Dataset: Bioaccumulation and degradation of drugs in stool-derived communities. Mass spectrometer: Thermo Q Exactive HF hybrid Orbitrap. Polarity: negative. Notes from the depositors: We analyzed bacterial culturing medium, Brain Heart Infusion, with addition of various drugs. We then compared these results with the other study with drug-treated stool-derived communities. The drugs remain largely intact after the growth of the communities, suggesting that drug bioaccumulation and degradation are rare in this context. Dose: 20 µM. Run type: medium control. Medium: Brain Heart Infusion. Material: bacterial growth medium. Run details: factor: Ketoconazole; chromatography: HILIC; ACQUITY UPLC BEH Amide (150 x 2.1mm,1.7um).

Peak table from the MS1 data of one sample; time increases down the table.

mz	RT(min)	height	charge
110.024	1.70	7.7e5	-
60.766	1.70	7.7e5	-
60.765	1.70	5.9e5	-
118.040	1.70	5.2e5	-
72.268	1.70	4.8e5	-
72.266	1.70	4.2e5	-
459.174	1.70	4.0e5	-
388.993	1.70	3.8e5	-
389.062	1.70	2.5e5	-
517.215	1.70	2.4e5	-
468.075	1.70	1.7e5	-
453.082	1.70	1.7e5	-
66.143	1.70	1.3e5	-
383.015	1.70	1.3e5	-
347.073	1.70	1.1e6	1
448.158	1.70	7.9e5	1
339.065	1.70	6.7e5	-
452.131	1.70	5.5e5	1
385.089	1.70	3.6e5	-
421.092	1.70	2.2e5	-
391.136	1.70	2.1e5	-
504.184	1.70	2.0e5	-
344.074	1.70	1.9e5	-
371.071	1.70	1.9e5	-
437.241	1.70	1.6e5	-
425.088	1.70	1.4e5	-
544.169	1.71	1.4e6	1
379.101	1.71	1.2e6	1
244.082	1.71	6.6e5	-
518.145	1.71	5.6e5	-
136.028	1.71	4.7e5	-
92.024	1.71	4.5e5	-
341.039	1.71	3.6e5	-
451.067	1.71	3.5e5	-
405.116	1.71	3.2e5	-
503.200	1.71	3.1e5	-
273.146	1.71	3.0e5	-
487.133	1.71	2.3e5	-
96.959	1.71	2.3e5	-
432.126	1.71	2.1e5	-
181.036	1.71	2.0e5	-
507.140	1.71	2.0e5	-
234.956	1.71	1.9e5	-
131.045	1.71	1.5e5	-
173.926	1.71	1.5e5	-
360.998	1.71	1.4e5	-
68.995	1.72	1.2e6	-
322.105	1.72	7.7e5	-
386.132	1.72	6.2e5	-
381.061	1.72	3.4e5	-
493.125	1.72	2.2e5	-
472.103	1.72	1.6e5	-
267.010	1.72	1.4e5	-
249.019	1.72	1.4e5	-
488.153	1.72	1.3e5	-
354.105	1.73	6.1e5	-
260.114	1.73	6.0e5	-
263.071	1.73	5.8e5	-
262.039	1.73	5.7e5	-
435.119	1.73	4.7e5	-
245.114	1.73	4.1e5	-
317.978	1.73	3.7e5	-
402.129	1.73	3.3e5	1
349.127	1.73	3.3e5	-
146.045	1.73	2.3e5	-
200.092	1.73	2.0e5	-
281.026	1.73	1.8e5	-
296.125	1.73	1.5e5	-
245.077	1.73	1.4e5	-
299.016	1.73	1.4e5	-
78.275	1.73	1.3e5	-
381.086	1.73	9.3e5	-
567.196	1.73	6.5e5	-
476.179	1.73	5.7e5	-
141.019	1.73	4.4e5	-
370.100	1.73	3.2e5	-
335.111	1.73	2.7e5	-
358.198	1.73	2.7e5	-
471.184	1.73	2.6e5	-
490.194	1.73	2.6e5	-
347.111	1.73	2.0e5	-
220.065	1.73	1.7e5	-
190.018	1.73	1.4e5	-
216.033	1.73	1.3e5	-
188.002	1.74	1.1e6	-
78.025	1.74	9.3e5	-
169.098	1.74	6.2e5	-
383.132	1.74	5.8e5	-
408.116	1.74	4.1e5	-
475.159	1.74	3.3e5	-
488.179	1.74	3.2e5	-
305.042	1.74	2.8e5	-
292.083	1.74	2.5e5	-
407.017	1.74	2.1e5	-
328.152	1.74	1.7e5	-
441.200	1.74	1.7e5	-
228.033	1.74	1.7e5	-
192.033	1.74	1.3e5	-
175.024	1.74	1.3e5	-
167.082	1.75	4.9e5	-
